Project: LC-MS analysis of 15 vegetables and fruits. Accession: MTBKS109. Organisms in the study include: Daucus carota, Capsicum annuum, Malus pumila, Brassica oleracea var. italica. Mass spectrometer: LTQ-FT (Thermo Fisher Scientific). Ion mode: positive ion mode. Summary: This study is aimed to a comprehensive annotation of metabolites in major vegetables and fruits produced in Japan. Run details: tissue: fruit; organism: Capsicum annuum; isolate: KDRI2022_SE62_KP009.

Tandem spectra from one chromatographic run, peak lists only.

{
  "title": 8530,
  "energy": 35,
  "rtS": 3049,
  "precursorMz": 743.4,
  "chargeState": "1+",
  "masses": [270.1, 271.2, 299.0, 417.2, 441.4, 469.1, 481.7, 523.5, 545.4, 563.0, 580.5, 599.5, 625.4, 633.4, 671.0, 683.8, 693.5, 707.4, 725.3, 726.2, 727.8, 729.3],
  "heights": [186, 313, 171, 245, 166, 199, 205, 161, 206, 220, 168, 180, 219, 326, 263, 233, 163, 453, 1000, 203, 277, 293]
}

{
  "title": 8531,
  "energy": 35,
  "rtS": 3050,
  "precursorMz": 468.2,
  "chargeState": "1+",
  "masses": [144.0, 246.2, 270.1, 288.2, 306.1, 414.3, 432.2, 450.2],
  "heights": [62, 25, 67, 48, 140, 97, 230, 1000]
}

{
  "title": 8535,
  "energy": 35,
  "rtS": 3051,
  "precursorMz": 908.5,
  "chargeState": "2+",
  "masses": [306.2, 450.3, 466.4, 468.4, 614.4, 756.1, 776.1, 835.8, 874.6, 1064.3, 1078.4, 1202.6, 1280.6, 1348.6, 1349.5, 1350.9, 1364.5, 1366.0, 1366.8, 1510.7, 1511.7, 1732.8],
  "heights": [448, 158, 75, 707, 80, 58, 81, 134, 79, 91, 63, 112, 83, 1000, 109, 58, 110, 87, 93, 271, 74, 68]
}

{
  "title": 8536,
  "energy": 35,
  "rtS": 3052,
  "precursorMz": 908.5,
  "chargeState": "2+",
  "masses": [304.2, 306.1, 450.3, 466.2, 468.2, 469.3, 614.4, 752.4, 756.4, 764.7, 835.6, 1064.6, 1078.3, 1202.6, 1348.6, 1349.6, 1350.7, 1366.8, 1367.7, 1510.6, 1511.6, 1512.7],
  "heights": [102, 413, 207, 157, 1000, 119, 53, 100, 58, 64, 270, 77, 57, 67, 829, 389, 80, 114, 66, 272, 143, 65]
}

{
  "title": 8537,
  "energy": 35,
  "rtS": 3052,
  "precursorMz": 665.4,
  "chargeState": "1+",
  "masses": [321.0, 347.2, 399.4, 400.3, 418.1, 463.4, 467.8, 504.4, 509.2, 533.2, 550.5, 566.9, 575.5, 584.8, 606.5, 612.4, 613.0, 616.2, 634.1, 645.2, 648.0, 648.6],
  "heights": [179, 163, 278, 163, 196, 289, 182, 778, 163, 173, 189, 289, 269, 185, 169, 341, 194, 153, 995, 591, 631, 1000]
}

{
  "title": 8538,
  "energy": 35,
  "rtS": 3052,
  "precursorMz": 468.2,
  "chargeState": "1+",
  "masses": [144.0, 246.1, 270.1, 288.1, 306.1, 414.2, 432.3, 450.2],
  "heights": [53, 21, 80, 53, 109, 91, 188, 1000]
}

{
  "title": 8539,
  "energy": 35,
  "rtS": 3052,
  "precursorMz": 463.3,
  "masses": [145.0, 185.1, 189.0, 198.9, 201.2, 203.1, 205.1, 213.1, 221.2, 227.1, 231.0, 255.1, 273.2, 279.0, 283.1, 299.2, 301.2, 319.2, 409.1, 427.3, 445.3, 454.7],
  "heights": [46, 68, 95, 61, 86, 46, 49, 69, 76, 188, 48, 401, 64, 48, 490, 56, 666, 79, 71, 250, 1000, 62]
}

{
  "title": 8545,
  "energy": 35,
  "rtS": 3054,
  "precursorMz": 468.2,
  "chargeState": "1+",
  "masses": [144.0, 270.2, 288.2, 306.1, 414.3, 432.2, 450.3],
  "heights": [58, 75, 68, 148, 91, 218, 1000]
}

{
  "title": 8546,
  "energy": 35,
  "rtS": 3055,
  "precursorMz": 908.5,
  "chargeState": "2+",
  "masses": [304.1, 306.2, 450.2, 466.3, 468.2, 752.3, 827.4, 835.4, 1060.5, 1064.7, 1078.5, 1202.0, 1202.6, 1348.5, 1349.7, 1350.7, 1364.3, 1366.7, 1510.7, 1511.7, 1512.8, 1732.6],
  "heights": [80, 361, 192, 118, 1000, 52, 79, 175, 47, 102, 57, 43, 104, 719, 151, 118, 41, 199, 390, 70, 75, 58]
}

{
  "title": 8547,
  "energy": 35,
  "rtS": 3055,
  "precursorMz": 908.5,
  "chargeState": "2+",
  "masses": [304.2, 306.1, 450.3, 466.3, 468.3, 469.4, 614.3, 752.5, 756.4, 827.5, 835.7, 1064.5, 1078.5, 1202.7, 1348.6, 1349.7, 1350.5, 1364.7, 1366.6, 1367.7, 1510.7, 1511.7],
  "heights": [58, 509, 133, 102, 940, 100, 42, 66, 42, 67, 229, 88, 94, 100, 1000, 282, 64, 47, 112, 53, 294, 145]
}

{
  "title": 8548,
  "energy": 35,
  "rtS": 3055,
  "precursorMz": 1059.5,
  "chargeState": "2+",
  "masses": [705.7, 751.5, 770.1, 820.6, 826.4, 879.6, 898.7, 916.2, 937.2, 979.6, 999.3, 1023.7, 1027.3, 1042.6, 1044.0, 1099.4, 1357.6],
  "heights": [79, 128, 87, 379, 112, 220, 355, 172, 179, 95, 238, 354, 657, 578, 1000, 399, 563]
}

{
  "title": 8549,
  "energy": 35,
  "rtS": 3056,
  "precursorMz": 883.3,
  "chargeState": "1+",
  "masses": [279.3, 428.3, 458.5, 472.4, 541.4, 557.3, 634.5, 672.3, 687.2, 721.2, 722.7, 730.3, 782.5, 793.8, 804.3, 819.8, 838.2, 847.5, 864.7, 865.6, 866.7, 869.3],
  "heights": [281, 237, 494, 221, 178, 1000, 182, 523, 241, 343, 312, 288, 349, 297, 343, 301, 583, 259, 401, 333, 847, 252]
}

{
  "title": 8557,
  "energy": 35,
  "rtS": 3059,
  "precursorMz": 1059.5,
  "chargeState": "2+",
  "masses": [328.0, 337.6, 490.1, 579.3, 620.5, 655.6, 809.5, 897.4, 904.3, 913.5, 945.4, 997.8, 999.2, 1027.7, 1029.5, 1031.3, 1041.3, 1313.6, 1328.3, 1423.9],
  "heights": [112, 161, 125, 109, 255, 279, 542, 557, 321, 476, 227, 330, 264, 1000, 96, 358, 319, 970, 578, 670]
}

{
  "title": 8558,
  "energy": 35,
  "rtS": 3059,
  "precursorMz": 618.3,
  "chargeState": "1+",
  "masses": [253.0, 269.8, 371.4, 396.3, 411.9, 420.1, 429.5, 437.3, 441.2, 450.3, 456.4, 466.7, 470.4, 558.5, 569.5, 584.4, 592.0, 593.1, 599.8, 600.4, 601.2, 609.3],
  "heights": [152, 92, 128, 108, 131, 284, 120, 128, 162, 149, 216, 157, 98, 211, 322, 229, 132, 239, 172, 1000, 336, 307]
}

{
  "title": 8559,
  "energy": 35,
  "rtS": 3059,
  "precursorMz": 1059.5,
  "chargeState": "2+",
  "masses": [813.6, 879.6, 956.1, 1027.4, 1041.4, 1335.0],
  "heights": [558, 242, 1000, 577, 528, 416]
}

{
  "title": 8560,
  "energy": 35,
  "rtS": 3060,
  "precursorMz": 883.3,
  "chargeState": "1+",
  "masses": [319.4, 341.0, 434.2, 439.1, 443.4, 484.1, 593.4, 616.3, 618.4, 717.4, 720.0, 721.6, 729.4, 736.3, 752.6, 761.8, 801.5, 839.6, 847.3, 857.3, 865.6, 883.5],
  "heights": [141, 293, 328, 297, 252, 222, 257, 251, 155, 379, 264, 149, 300, 214, 437, 201, 162, 223, 170, 1000, 848, 220]
}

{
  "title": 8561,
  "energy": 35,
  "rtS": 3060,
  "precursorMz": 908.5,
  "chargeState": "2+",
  "masses": [304.1, 306.2, 307.2, 450.4, 466.2, 468.3, 469.3, 614.4, 756.3, 770.8, 775.5, 827.5, 835.7, 1064.5, 1078.5, 1347.9, 1348.6, 1349.6, 1350.7, 1366.5, 1510.7, 1511.7],
  "heights": [63, 308, 54, 130, 121, 1000, 116, 57, 71, 50, 51, 64, 155, 72, 98, 177, 535, 287, 90, 91, 349, 174]
}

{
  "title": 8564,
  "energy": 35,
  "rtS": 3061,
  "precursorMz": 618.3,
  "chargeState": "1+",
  "masses": [248.6, 255.1, 271.1, 274.3, 299.0, 310.1, 317.4, 419.0, 420.1, 448.0, 450.3, 456.1, 458.4, 472.3, 528.2, 542.8, 557.7, 564.3, 586.3, 592.8, 597.9, 600.0],
  "heights": [99, 65, 71, 118, 96, 68, 162, 53, 97, 126, 94, 91, 82, 92, 88, 126, 151, 51, 128, 178, 75, 1000]
}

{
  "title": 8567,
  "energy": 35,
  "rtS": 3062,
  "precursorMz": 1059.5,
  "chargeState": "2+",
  "masses": [311.3, 427.4, 517.3, 733.3, 738.3, 754.5, 831.3, 883.2, 884.2, 897.6, 913.3, 934.5, 947.1, 972.6, 1027.5, 1036.1, 1041.3, 1380.3, 1496.9],
  "heights": [187, 152, 282, 145, 161, 169, 442, 301, 152, 404, 320, 271, 126, 99, 180, 1000, 717, 385, 487]
}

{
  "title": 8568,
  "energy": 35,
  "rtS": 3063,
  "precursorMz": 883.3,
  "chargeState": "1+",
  "masses": [287.0, 463.6, 473.6, 575.5, 593.6, 596.6, 635.1, 640.3, 683.7, 684.5, 695.6, 703.5, 704.3, 720.8, 722.4, 728.8, 736.3, 760.2, 779.1, 828.3, 850.4, 865.5],
  "heights": [421, 336, 198, 993, 566, 374, 1000, 403, 226, 269, 477, 322, 544, 659, 253, 223, 326, 208, 458, 378, 794, 433]
}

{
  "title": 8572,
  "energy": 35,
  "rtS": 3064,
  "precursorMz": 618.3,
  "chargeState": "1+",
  "masses": [240.3, 276.3, 351.2, 364.5, 378.8, 411.1, 441.2, 448.3, 455.4, 470.4, 479.1, 485.8, 536.3, 549.6, 574.4, 577.8, 582.0, 591.4, 592.9, 600.0, 600.8, 605.8],
  "heights": [136, 93, 74, 120, 76, 104, 70, 80, 114, 99, 175, 84, 215, 125, 122, 97, 229, 139, 315, 1000, 148, 69]
}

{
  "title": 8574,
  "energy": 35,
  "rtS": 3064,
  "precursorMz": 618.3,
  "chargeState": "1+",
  "masses": [269.8, 274.9, 292.6, 309.2, 393.6, 395.2, 405.4, 433.2, 453.5, 457.6, 497.4, 498.3, 503.6, 507.0, 537.7, 558.8, 585.1, 587.3, 596.9, 601.1, 602.9, 609.8],
  "heights": [259, 414, 565, 304, 301, 272, 248, 519, 431, 891, 622, 924, 310, 237, 395, 396, 455, 474, 931, 1000, 549, 542]
}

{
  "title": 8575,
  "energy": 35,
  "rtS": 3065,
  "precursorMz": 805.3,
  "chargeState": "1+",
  "masses": [490.3, 521.7, 522.4, 611.3, 643.1, 652.4, 684.3, 737.3, 773.2],
  "heights": [24, 24, 262, 352, 640, 21, 243, 23, 1000]
}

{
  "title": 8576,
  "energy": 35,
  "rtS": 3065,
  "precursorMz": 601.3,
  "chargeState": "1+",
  "masses": [213.2, 220.9, 286.3, 296.2, 411.7, 412.7, 418.4, 439.2, 440.0, 443.9, 472.5, 479.9, 492.8, 513.5, 520.5, 527.6, 539.4, 557.0, 569.5, 583.4, 589.6, 592.6],
  "heights": [61, 61, 77, 57, 94, 61, 101, 177, 167, 79, 122, 100, 153, 72, 114, 77, 61, 255, 164, 1000, 172, 113]
}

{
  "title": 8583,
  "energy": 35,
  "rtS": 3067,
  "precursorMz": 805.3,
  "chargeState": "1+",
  "masses": [490.1, 522.2, 611.2, 643.2, 652.5, 684.3, 737.1, 773.3],
  "heights": [35, 194, 374, 686, 25, 213, 22, 1000]
}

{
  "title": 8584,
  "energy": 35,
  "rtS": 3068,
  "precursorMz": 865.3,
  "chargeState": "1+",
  "masses": [393.2, 434.2, 461.6, 466.4, 468.2, 470.9, 493.1, 569.7, 586.5, 644.6, 699.4, 702.4, 734.5, 740.6, 742.6, 767.6, 811.4, 829.0, 832.5, 846.6, 847.7, 865.4],
  "heights": [109, 199, 628, 110, 352, 305, 110, 598, 608, 329, 245, 412, 365, 307, 579, 172, 130, 207, 879, 1000, 526, 140]
}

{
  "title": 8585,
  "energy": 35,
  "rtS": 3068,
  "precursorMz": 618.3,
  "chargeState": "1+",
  "masses": [175.0, 237.1, 296.3, 311.3, 343.3, 364.9, 375.0, 415.3, 431.1, 439.2, 462.4, 473.1, 485.3, 493.2, 537.4, 548.3, 557.2, 558.9, 583.6, 591.2, 601.2, 602.3],
  "heights": [84, 212, 195, 107, 160, 102, 125, 89, 98, 112, 124, 514, 122, 111, 449, 212, 94, 147, 301, 216, 1000, 140]
}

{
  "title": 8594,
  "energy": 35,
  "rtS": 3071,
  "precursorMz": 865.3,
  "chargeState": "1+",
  "masses": [334.4, 492.2, 493.1, 572.3, 576.1, 633.7, 684.7, 686.4, 699.7, 702.4, 749.7, 761.1, 784.4, 810.6, 820.8, 832.6],
  "heights": [573, 173, 843, 161, 268, 348, 315, 430, 419, 1000, 218, 233, 330, 206, 333, 787]
}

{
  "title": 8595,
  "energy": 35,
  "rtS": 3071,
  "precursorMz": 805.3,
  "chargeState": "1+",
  "masses": [357.2, 490.2, 522.2, 611.3, 643.2, 684.2, 773.2],
  "heights": [22, 20, 134, 365, 568, 151, 1000]
}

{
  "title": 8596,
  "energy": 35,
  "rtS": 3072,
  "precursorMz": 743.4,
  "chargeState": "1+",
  "masses": [267.4, 288.0, 290.1, 307.2, 379.7, 387.2, 419.2, 435.5, 454.5, 459.6, 469.0, 543.2, 563.1, 577.2, 580.0, 581.3, 651.0, 710.3, 713.3, 725.2, 726.0, 727.0],
  "heights": [114, 223, 182, 129, 117, 155, 166, 167, 124, 104, 100, 139, 209, 162, 227, 106, 158, 112, 114, 1000, 223, 141]
}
